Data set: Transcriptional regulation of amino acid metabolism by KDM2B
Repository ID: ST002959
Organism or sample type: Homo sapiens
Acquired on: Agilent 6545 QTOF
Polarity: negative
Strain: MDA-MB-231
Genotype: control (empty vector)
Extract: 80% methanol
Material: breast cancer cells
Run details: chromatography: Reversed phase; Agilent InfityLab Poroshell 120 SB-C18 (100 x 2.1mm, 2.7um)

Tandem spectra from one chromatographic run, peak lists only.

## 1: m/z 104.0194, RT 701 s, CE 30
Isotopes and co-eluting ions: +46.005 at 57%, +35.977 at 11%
{51.9038, 78} | {58.1653, 85} | {72.2411, 100}

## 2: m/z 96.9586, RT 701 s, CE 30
{78.9576, 60} | {79.9558, 4} | {96.9586, 100}

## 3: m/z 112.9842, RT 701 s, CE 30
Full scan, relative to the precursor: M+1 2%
{68.9945, 100} | {112.9837, 6}

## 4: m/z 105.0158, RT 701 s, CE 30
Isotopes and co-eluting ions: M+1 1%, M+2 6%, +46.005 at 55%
{50.4123, 25} | {59.9071, 26} | {94.6237, 26} | {97.7156, 100}

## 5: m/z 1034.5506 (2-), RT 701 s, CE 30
{314.1806, 15} | {465.2835, 21} | {482.3123, 77} | {483.3100, 16} | {491.2258, 29} | {510.2998, 18} | {760.3979, 28} | {761.4127, 18} | {857.4133, 19} | {950.5864, 56} | {951.5883, 24} | {996.0541, 19} | {1022.5044, 100} | {1023.4977, 48}

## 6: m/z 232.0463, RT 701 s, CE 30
{99.9249, 12} | {101.0212, 4} | {102.0039, 7} | {115.9197, 12} | {116.9277, 7} | {144.9229, 6} | {166.9922, 5} | {187.8713, 7} | {190.9920, 4} | {204.9886, 5} | {210.9998, 8} | {212.9965, 4} | {218.9229, 4} | {232.0481, 100}

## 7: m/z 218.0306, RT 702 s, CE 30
{71.0091, 1} | {86.0086, 3} | {87.0054, 5} | {99.9246, 1} | {112.9840, 1} | {144.0318, 1} | {145.0288, 1} | {172.0259, 3} | {173.0250, 4} | {178.9909, 1} | {198.9802, 1} | {200.0197, 2} | {201.0164, 1} | {218.0316, 100}

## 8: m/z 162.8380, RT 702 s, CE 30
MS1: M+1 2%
{58.9967, 1} | {72.8843, 1} | {92.9941, 4} | {118.9911, 20} | {142.9914, 6} | {162.8384, 100}

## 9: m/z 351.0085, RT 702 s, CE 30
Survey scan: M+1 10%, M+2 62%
{70.0729, 39} | {198.9989, 12} | {207.0247, 26} | {218.0316, 21} | {219.0265, 40} | {226.9926, 74} | {244.9837, 14} | {247.0001, 100} | {250.9950, 14} | {264.9931, 21} | {267.0052, 24} | {289.0294, 13} | {290.9828, 14} | {330.9836, 14}

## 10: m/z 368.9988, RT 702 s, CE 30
{198.9962, 12} | {205.0075, 25} | {214.9948, 6} | {216.9880, 20} | {219.0059, 9} | {225.0139, 39} | {236.9940, 11} | {242.9883, 12} | {244.9831, 70} | {264.9890, 100} | {268.9818, 9} | {280.9846, 8} | {284.9984, 26} | {348.9922, 7}

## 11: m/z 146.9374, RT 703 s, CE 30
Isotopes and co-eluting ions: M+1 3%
{68.8880, 8} | {87.9240, 51} | {90.9323, 8} | {102.9475, 100}

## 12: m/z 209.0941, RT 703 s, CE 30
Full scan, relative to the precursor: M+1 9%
{78.9576, 76} | {92.9943, 7} | {125.0007, 6} | {142.9914, 5} | {145.0072, 16} | {153.0305, 74} | {154.0337, 2} | {161.0014, 2} | {169.0079, 2} | {180.9904, 2} | {188.9974, 6} | {209.0941, 100}

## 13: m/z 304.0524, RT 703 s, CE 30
{130.0159, 22} | {173.0275, 94} | {174.0227, 100} | {175.0198, 21} | {216.9886, 33} | {220.9829, 26} | {243.0314, 15} | {244.9832, 60} | {261.0404, 16} | {264.9878, 53} | {282.9832, 20} | {284.9986, 18} | {286.0428, 56} | {287.0400, 77}

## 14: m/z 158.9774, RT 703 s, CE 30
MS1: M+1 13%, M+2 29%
{68.9944, 6} | {86.9923, 8} | {92.9941, 4} | {97.0647, 6} | {102.9870, 17} | {107.0668, 3} | {113.0957, 4} | {114.9876, 23} | {116.9265, 6} | {130.0156, 44} | {131.0126, 100} | {131.9838, 8} | {144.9974, 4}

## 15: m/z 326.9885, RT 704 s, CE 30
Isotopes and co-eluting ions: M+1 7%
{62.9871, 2} | {92.9941, 4} | {136.9081, 4} | {146.9377, 4} | {168.9892, 3} | {216.9880, 4} | {220.9836, 3} | {238.9929, 2} | {242.9846, 100} | {243.9902, 3} | {262.9914, 5} | {266.9875, 30} | {286.9949, 8} | {307.0008, 5}

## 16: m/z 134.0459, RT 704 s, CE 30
{54.5989, 4} | {70.3687, 18} | {76.2395, 4} | {96.1434, 5} | {97.5838, 5} | {107.0342, 12} | {134.0458, 100}

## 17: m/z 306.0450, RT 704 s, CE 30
{130.0155, 14} | {131.0127, 19} | {174.0226, 97} | {175.0198, 100} | {216.9882, 15} | {220.9851, 13} | {244.0247, 11} | {244.9829, 18} | {247.0023, 12} | {262.0389, 17} | {266.9834, 41} | {287.0403, 22} | {288.0344, 65} | {289.0290, 19}

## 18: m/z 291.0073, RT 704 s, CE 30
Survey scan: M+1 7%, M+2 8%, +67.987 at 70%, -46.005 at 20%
{130.0159, 15} | {131.0122, 16} | {145.0284, 16} | {166.9922, 12} | {174.9978, 9} | {182.9860, 9} | {186.9973, 100} | {204.9878, 26} | {207.0048, 41} | {210.9824, 14} | {230.9880, 16} | {244.0299, 6} | {250.9950, 14} | {270.9754, 18}

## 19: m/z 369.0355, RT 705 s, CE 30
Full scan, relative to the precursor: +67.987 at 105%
{198.9962, 12} | {205.0081, 21} | {214.9918, 7} | {216.9880, 15} | {219.0029, 6} | {225.0139, 36} | {236.9940, 10} | {244.9840, 61} | {248.9967, 9} | {260.9804, 6} | {264.9889, 100} | {281.0069, 6} | {285.0000, 26} | {288.9922, 13}

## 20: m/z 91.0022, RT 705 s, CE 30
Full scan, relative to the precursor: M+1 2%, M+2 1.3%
{50.4109, 21} | {59.8856, 20} | {70.3743, 100} | {82.4315, 21}

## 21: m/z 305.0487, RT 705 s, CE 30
{130.0153, 13} | {173.0276, 37} | {174.0227, 100} | {175.0198, 40} | {216.9885, 18} | {220.9843, 12} | {244.9833, 41} | {261.0413, 12} | {262.0399, 12} | {264.9885, 38} | {284.9982, 13} | {286.0426, 10} | {287.0402, 53} | {288.0347, 40}

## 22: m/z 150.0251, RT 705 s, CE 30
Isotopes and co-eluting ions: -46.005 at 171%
{68.9944, 3} | {91.9198, 3} | {92.9278, 8} | {104.0198, 56} | {105.0160, 100} | {106.9555, 3} | {121.0284, 3} | {122.9504, 4} | {130.0156, 6} | {131.0124, 11} | {133.8529, 2}

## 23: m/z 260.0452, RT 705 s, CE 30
{128.0237, 6} | {129.0202, 55} | {130.0156, 100} | {131.0126, 25} | {154.9923, 4} | {174.9979, 4} | {192.9879, 6} | {216.0388, 11} | {217.0334, 28} | {218.0317, 9} | {240.9875, 5} | {242.0351, 7} | {243.0310, 11} | {260.0471, 8}

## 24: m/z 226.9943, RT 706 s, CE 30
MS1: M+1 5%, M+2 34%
{67.0003, 5} | {99.9246, 8} | {130.9828, 13} | {142.9915, 77} | {158.9784, 11} | {162.9983, 89} | {166.9922, 18} | {176.9953, 6} | {178.9909, 14} | {180.9119, 6} | {186.9978, 100} | {198.9989, 7} | {207.0049, 74} | {226.9924, 43}

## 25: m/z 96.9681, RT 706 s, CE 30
{70.2809, 3} | {78.9576, 100} | {79.9559, 6}

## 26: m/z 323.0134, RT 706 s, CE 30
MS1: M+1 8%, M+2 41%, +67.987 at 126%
{146.9377, 31} | {178.9909, 13} | {192.9879, 29} | {198.9991, 67} | {214.9918, 16} | {216.9886, 54} | {219.0061, 100} | {222.9819, 14} | {239.0105, 27} | {242.9877, 44} | {254.9872, 22} | {262.9940, 36} | {282.9751, 75} | {302.9845, 14}

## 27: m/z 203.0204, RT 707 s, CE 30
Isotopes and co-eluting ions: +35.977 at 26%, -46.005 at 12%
{129.0201, 5} | {130.0157, 17} | {157.0156, 26} | {158.0113, 100} | {159.9544, 4} | {182.9860, 5}

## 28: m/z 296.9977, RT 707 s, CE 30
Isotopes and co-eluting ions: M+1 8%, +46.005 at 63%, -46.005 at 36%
{68.9944, 44} | {94.9932, 8} | {112.9840, 100} | {162.9983, 49} | {193.0082, 5} | {209.0024, 5} | {216.9910, 6} | {226.9943, 17} | {228.9874, 5} | {236.9975, 13} | {248.9967, 5} | {256.9818, 27} | {276.9877, 17} | {296.9969, 12}

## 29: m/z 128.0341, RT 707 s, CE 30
{70.6624, 37} | {86.9762, 16} | {124.4946, 18} | {128.0349, 100}

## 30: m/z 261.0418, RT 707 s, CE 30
{129.0201, 26} | {130.0156, 100} | {131.0126, 59} | {216.0370, 2} | {217.0338, 17} | {218.0318, 23} | {219.0274, 4} | {240.9888, 3} | {242.0355, 2} | {243.0316, 10} | {244.0268, 8} | {261.0404, 11}
